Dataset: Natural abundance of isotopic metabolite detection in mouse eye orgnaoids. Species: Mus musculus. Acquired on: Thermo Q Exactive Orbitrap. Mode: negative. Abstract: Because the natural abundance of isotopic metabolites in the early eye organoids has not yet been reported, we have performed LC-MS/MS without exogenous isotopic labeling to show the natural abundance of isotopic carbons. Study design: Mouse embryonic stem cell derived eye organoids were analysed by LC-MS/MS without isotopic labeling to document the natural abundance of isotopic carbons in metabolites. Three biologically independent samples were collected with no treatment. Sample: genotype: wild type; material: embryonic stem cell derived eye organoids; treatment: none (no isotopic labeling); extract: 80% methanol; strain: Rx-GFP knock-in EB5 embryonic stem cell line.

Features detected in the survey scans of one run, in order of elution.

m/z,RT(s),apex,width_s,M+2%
265.0023,328,3.6e4,36,-
168.0065,330,1.1e5,10,-
167.0545,330,7.2e4,45,-
167.8358,330,5.7e4,9,-
168.1274,330,5.3e4,22,-
168.0760,332,1.9e5,34,-
168.0781,332,6.4e4,34,-
168.0801,332,4.6e4,29,-
337.1406,334,8.3e5,29,-
247.9925,334,7.5e5,31,-
168.0594,334,2.9e5,29,-
256.0825,334,2.6e5,22,-
89.0476,334,2.5e5,15,-
101.0250,334,2.4e5,15,-
258.0980,334,2.3e5,24,-
161.0820,334,1.3e5,40,-
250.9938,334,8.0e4,17,-
130.0510,334,7.9e4,26,-
159.0662,334,7.9e4,64,-
285.1259,334,7.2e4,26,-
143.0211,334,7.0e4,14,-
179.0938,334,6.7e4,41,-
116.0627,334,6.4e4,9,-
294.1755,334,6.3e4,14,-
145.0507,334,5.7e4,14,-
141.0111,334,5.4e4,19,-
126.0666,334,4.5e4,62,-
177.1248,334,4.2e4,38,-
316.1404,334,4.1e4,15,-
119.0727,334,3.7e4,21,-
112.0557,334,3.5e4,10,-
310.0783,334,3.5e4,17,-
121.0294,335,8.5e5,41,-
168.1248,335,1.4e5,43,-
89.0220,337,3.2e5,22,-
130.0822,337,6.6e4,22,-
138.0560,339,5.2e5,27,-
122.0611,339,3.6e5,26,-
137.0832,339,3.5e5,28,-
78.9190,341,5.5e5,7,-
60.0172,341,5.5e5,12,-
281.1076,341,2.0e5,32,-
170.0704,341,1.8e5,48,-
203.0925,341,1.1e5,48,-
187.0974,341,6.8e4,34,-
121.0532,341,5.3e4,19,-
135.0677,341,5.2e4,105,-
582.3793,341,3.7e4,9,-
269.2120,341,3.4e4,21,-
251.0970,341,3.4e4,29,-
61.0187,342,8.8e5,7,-
147.0663,342,6.2e5,34,-
131.0713,342,4.6e5,39,-
130.0607,342,4.4e5,75,-
172.0404,342,1.4e5,48,-
130.0509,342,1.0e5,14,-
478.2936,342,7.7e4,10,-
122.0246,342,7.5e4,46,-
92.0320,342,6.2e4,26,-
554.3484,342,6.1e4,7,-
286.1294,342,5.6e4,21,-
580.3635,342,4.2e4,7,-
180.0595,342,3.8e4,60,-
138.0196,342,3.5e4,50,-
168.0602,344,2.5e5,26,-
118.0411,344,2.3e5,24,-
116.0674,344,3.7e4,21,-
61.0204,346,7.7e5,10,-
89.0020,346,2.4e5,10,-
141.0202,346,1.1e5,10,-
225.0992,346,7.3e4,12,-
92.0379,346,6.2e4,12,-
245.0971,346,5.3e4,21,-
228.1183,346,5.2e4,14,-
141.0238,346,4.9e4,19,-
113.0243,346,4.7e4,45,-
99.0074,346,4.5e4,19,-
89.0028,349,2.3e5,10,-
166.0816,354,7.0e5,62,-
119.0349,354,5.7e5,7,-
87.0456,354,4.5e5,17,-
155.0017,354,4.5e5,19,-
149.0550,354,3.1e5,21,-
201.0548,354,3.1e5,10,-
217.0029,354,3.0e5,36,-
164.0353,354,2.2e5,21,-
119.0169,354,1.8e5,40,-
98.0256,354,1.3e5,21,-
68.0141,354,1.2e5,21,-
61.9882,354,1.2e5,7,-
123.0483,354,1.1e5,8,-
130.0509,354,1.0e5,29,-
179.0380,354,1.0e5,7,-
203.0518,354,9.2e4,16,-
97.0416,354,7.3e4,21,-
130.0825,354,7.0e4,28,-
160.0617,354,6.9e4,17,-
131.0349,354,6.6e4,28,-
143.0713,354,5.9e4,111,-
94.0395,354,5.5e4,21,-
